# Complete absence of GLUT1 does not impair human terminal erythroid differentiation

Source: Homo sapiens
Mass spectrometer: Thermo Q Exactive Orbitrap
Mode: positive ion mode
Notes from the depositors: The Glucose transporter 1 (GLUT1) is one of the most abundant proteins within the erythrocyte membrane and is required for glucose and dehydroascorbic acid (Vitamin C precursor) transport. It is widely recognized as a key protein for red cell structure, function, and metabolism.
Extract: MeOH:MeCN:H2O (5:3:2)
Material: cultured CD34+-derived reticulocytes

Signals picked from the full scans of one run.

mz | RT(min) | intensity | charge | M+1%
380.3365 | 2.52 | 2.1e5 | 1 | 20
408.3678 | 2.52 | 9.7e4 | 1 | 22
363.3100 | 2.52 | 8.7e4 | 1 | 26
151.0964 | 2.52 | 6.2e4 | - | -
336.2774 | 2.52 | 1.2e4 | - | -
401.2656 | 2.52 | 9.1e3 | - | -
799.5391 | 2.52 | 7.5e3 | - | -
717.5886 | 2.52 | 7.4e3 | - | -
215.0889 | 2.52 | 6.7e3 | - | -
341.2658 | 2.53 | 1.9e5 | 1 | 20
336.3104 | 2.53 | 6.8e4 | 1 | 19
364.3415 | 2.53 | 6.2e4 | 1 | 22
508.3029 | 2.53 | 5.0e4 | - | -
107.0707 | 2.53 | 1.2e4 | - | -
357.2397 | 2.53 | 8.7e3 | - | -
320.2872 | 2.53 | 7.5e3 | - | -
617.1786 | 2.53 | 6.7e3 | - | -
227.1251 | 2.53 | 6.2e3 | - | -
349.2821 | 2.54 | 1.8e5 | 1 | 20
327.3001 | 2.54 | 1.7e5 | 1 | 22
372.3580 | 2.54 | 3.5e4 | - | -
365.2561 | 2.54 | 1.5e4 | - | -
144.1018 | 2.54 | 7.3e3 | - | -
336.3257 | 2.55 | 4.5e4 | 1 | 27
376.3182 | 2.55 | 2.7e4 | - | -
111.0556 | 2.55 | 8.3e3 | - | -
141.0851 | 2.55 | 7.3e3 | - | -
180.0961 | 2.55 | 6.3e3 | - | -
552.3288 | 2.55 | 2.9e4 | - | -
818.5632 | 2.55 | 9.9e3 | - | -
454.2922 | 2.56 | 6.0e4 | 1 | 28
476.2742 | 2.56 | 1.6e4 | - | -
574.3107 | 2.56 | 1.0e4 | - | -
178.1225 | 2.56 | 8.4e3 | - | -
814.5284 | 2.56 | 7.0e3 | - | -
312.2586 | 2.56 | 5.4e3 | - | -
97.5149 | 2.56 | 5.3e3 | - | -
126.1027 | 2.57 | 6.4e4 | - | -
319.2839 | 2.57 | 3.5e4 | - | -
100.5104 | 2.57 | 5.9e3 | - | -
100.0398 | 2.57 | 5.0e3 | - | -
275.2578 | 2.58 | 3.8e4 | - | -
374.3024 | 2.58 | 2.2e4 | - | -
297.2396 | 2.59 | 1.1e5 | 1 | 14
341.3158 | 2.59 | 8.5e4 | - | -
363.2977 | 2.59 | 6.5e4 | - | -
352.3205 | 2.59 | 2.7e4 | - | -
578.3446 | 2.59 | 1.4e4 | - | -
320.3155 | 2.59 | 1.1e4 | - | -
98.9847 | 2.59 | 8.0e3 | - | -
721.5469 | 2.59 | 6.7e3 | - | -
807.6310 | 2.59 | 6.4e3 | - | -
806.5096 | 2.59 | 6.3e3 | - | -
859.5852 | 2.59 | 6.2e3 | - | -
308.0907 | 2.59 | 4.6e3 | - | -
73.0656 | 2.60 | 1.0e5 | - | -
480.3079 | 2.60 | 2.9e4 | 1 | 32
85.0655 | 2.60 | 2.7e4 | - | -
702.5359 | 2.60 | 1.8e4 | - | -
300.2893 | 2.61 | 4.2e4 | - | -
110.5221 | 2.61 | 1.4e4 | - | -
427.2451 | 2.61 | 1.1e4 | - | -
797.6210 | 2.61 | 9.3e3 | - | -
824.6503 | 2.61 | 7.7e3 | - | -
111.5222 | 2.61 | 6.7e3 | - | -
773.5868 | 2.61 | 5.7e3 | - | -
658.5091 | 2.62 | 2.8e4 | 1 | 46
282.1359 | 2.62 | 2.2e4 | 2 | 34
563.2645 | 2.62 | 1.5e4 | 1 | 51
663.4651 | 2.62 | 1.2e4 | - | -
241.2033 | 2.62 | 8.4e3 | - | -
850.5530 | 2.62 | 6.3e3 | - | -
676.5460 | 2.62 | 6.0e3 | - | -
100.0636 | 2.62 | 2.3e5 | - | -
72.0690 | 2.62 | 1.5e5 | - | -
790.5335 | 2.62 | 1.2e5 | 1 | 47
770.5612 | 2.62 | 5.7e4 | - | -
614.4829 | 2.62 | 5.7e4 | 1 | 37
382.2712 | 2.62 | 3.4e4 | 1 | 31
720.5435 | 2.62 | 3.0e4 | - | -
812.5116 | 2.62 | 2.2e4 | - | -
619.4383 | 2.62 | 2.0e4 | 1 | 38
311.1259 | 2.62 | 1.7e4 | - | -
828.5492 | 2.62 | 1.7e4 | - | -
838.5555 | 2.62 | 1.3e4 | 1 | 80
812.5430 | 2.62 | 1.3e4 | - | -
802.5669 | 2.62 | 1.3e4 | - | -
745.5559 | 2.63 | 4.4e4 | - | -
390.3127 | 2.63 | 2.4e4 | - | -
412.2947 | 2.63 | 1.3e4 | - | -
200.9721 | 2.63 | 1.0e4 | - | -
404.2537 | 2.63 | 6.5e3 | - | -
570.4567 | 2.64 | 9.3e4 | 1 | 29
575.4121 | 2.64 | 3.3e4 | 1 | 34
544.3390 | 2.64 | 2.5e4 | - | -
554.4618 | 2.64 | 9.8e3 | - | -
385.3321 | 2.64 | 8.0e3 | - | -
835.6019 | 2.64 | 7.3e3 | - | -
636.4587 | 2.64 | 7.3e3 | - | -
718.5368 | 2.65 | 2.6e5 | 1 | 44
526.4306 | 2.65 | 1.5e5 | 1 | 30
531.3861 | 2.65 | 5.8e4 | 1 | 32
326.3049 | 2.65 | 4.9e4 | - | -
754.5688 | 2.65 | 4.4e4 | - | -
610.1833 | 2.65 | 4.3e4 | - | -
510.4357 | 2.65 | 3.8e4 | 1 | 26
520.3391 | 2.65 | 3.2e4 | 1 | 30
727.5696 | 2.65 | 1.6e4 | - | -
612.1812 | 2.65 | 1.6e4 | - | -
427.3887 | 2.65 | 1.4e4 | - | -
465.3781 | 2.65 | 1.2e4 | - | -
829.5531 | 2.65 | 8.1e3 | - | -
566.3213 | 2.65 | 7.4e3 | - | -
748.6132 | 2.65 | 6.5e3 | - | -
438.3782 | 2.66 | 2.5e5 | 1 | 25
482.4044 | 2.66 | 2.2e5 | 1 | 29
487.3598 | 2.66 | 1.3e5 | 1 | 30
466.4096 | 2.66 | 5.1e4 | 1 | 32
313.1542 | 2.66 | 1.9e4 | - | -
800.5793 | 2.66 | 9.9e3 | - | -
542.3208 | 2.66 | 7.5e3 | - | -
257.1356 | 2.66 | 6.8e3 | - | -
207.0173 | 2.66 | 6.6e3 | - | -
399.3075 | 2.67 | 2.9e5 | 1 | 22
394.3521 | 2.67 | 2.6e5 | 1 | 22
422.3832 | 2.67 | 1.0e5 | 1 | 23
377.3255 | 2.67 | 9.2e4 | 1 | 25
195.1225 | 2.67 | 6.1e4 | - | -
421.3515 | 2.67 | 2.5e4 | - | -
425.2866 | 2.67 | 2.3e4 | - | -
239.1485 | 2.67 | 1.8e4 | - | -
503.3335 | 2.67 | 9.4e3 | - | -
536.3338 | 2.67 | 9.0e3 | - | -
151.0963 | 2.68 | 8.3e4 | - | -
532.3390 | 2.68 | 5.7e4 | 1 | 31
415.2817 | 2.68 | 9.8e3 | - | -
131.9298 | 2.68 | 7.0e3 | - | -
137.9641 | 2.68 | 6.4e3 | - | -
311.2551 | 2.68 | 1.0e5 | 1 | 24
334.3308 | 2.68 | 2.4e4 | - | -
107.0706 | 2.68 | 2.1e4 | - | -
224.1279 | 2.68 | 1.5e4 | - | -
445.3400 | 2.68 | 1.3e4 | - | -
132.1019 | 2.68 | 7.0e3 | - | -
223.0633 | 2.69 | 2.5e5 | - | -
537.1486 | 2.69 | 1.7e5 | 1 | 49
575.1043 | 2.69 | 1.4e5 | 1 | 44
355.0693 | 2.69 | 1.3e5 | 1 | 23
519.1381 | 2.69 | 9.7e4 | 1 | 45
297.0820 | 2.69 | 6.3e4 | - | -
224.0624 | 2.69 | 3.4e4 | - | -
248.0585 | 2.69 | 3.2e4 | - | -
560.3338 | 2.69 | 3.2e4 | - | -
225.0603 | 2.69 | 3.0e4 | - | -
281.0504 | 2.69 | 2.9e4 | - | -
149.0448 | 2.69 | 2.9e4 | - | -
438.2972 | 2.69 | 2.6e4 | - | -
445.1192 | 2.69 | 2.5e4 | - | -
611.1839 | 2.69 | 2.4e4 | - | -
110.5220 | 2.69 | 2.1e4 | - | -
190.0712 | 2.69 | 1.9e4 | - | -
315.0924 | 2.69 | 1.3e4 | - | -
153.0770 | 2.69 | 1.2e4 | - | -
224.9879 | 2.69 | 1.1e4 | - | -
298.0815 | 2.69 | 9.9e3 | - | -
185.0765 | 2.69 | 9.0e3 | - | -
733.6098 | 2.69 | 9.0e3 | - | -
221.9937 | 2.69 | 7.3e3 | - | -
140.9511 | 2.69 | 6.4e3 | - | -
108.0811 | 2.69 | 5.9e3 | - | -
350.3259 | 2.70 | 1.2e5 | 1 | 20
794.6035 | 2.70 | 1.0e5 | - | -
223.9881 | 2.70 | 1.0e5 | - | -
744.5525 | 2.70 | 9.9e4 | - | -
378.3571 | 2.70 | 9.6e4 | 1 | 20
333.2993 | 2.70 | 6.3e4 | 1 | 20
762.5908 | 2.70 | 5.5e4 | 1 | 26
368.4246 | 2.70 | 3.0e4 | 1 | 30
706.5922 | 2.70 | 2.9e4 | - | -
755.5747 | 2.70 | 1.9e4 | - | -
575.4771 | 2.70 | 1.8e4 | - | -
767.5759 | 2.70 | 1.7e4 | - | -
551.3545 | 2.70 | 9.6e3 | - | -
279.1587 | 2.70 | 7.8e3 | - | -
130.0863 | 2.70 | 7.8e3 | - | -
666.6028 | 2.70 | 7.4e3 | - | -
142.1105 | 2.70 | 6.9e3 | - | -
137.0248 | 2.70 | 5.8e3 | - | -
353.2984 | 2.71 | 1.1e4 | - | -
369.2607 | 2.71 | 1.1e4 | - | -
164.1011 | 2.71 | 8.5e3 | - | -
177.0769 | 2.71 | 7.9e3 | - | -
139.0977 | 2.71 | 7.4e3 | - | -
100.0510 | 2.71 | 6.9e3 | - | -
97.5149 | 2.72 | 9.4e3 | - | -
180.1242 | 2.72 | 6.6e3 | - | -
773.6210 | 2.73 | 1.1e4 | - | -
785.4887 | 2.73 | 1.0e4 | - | -
736.5747 | 2.73 | 8.5e3 | - | -
398.8417 | 2.73 | 8.0e3 | - | -
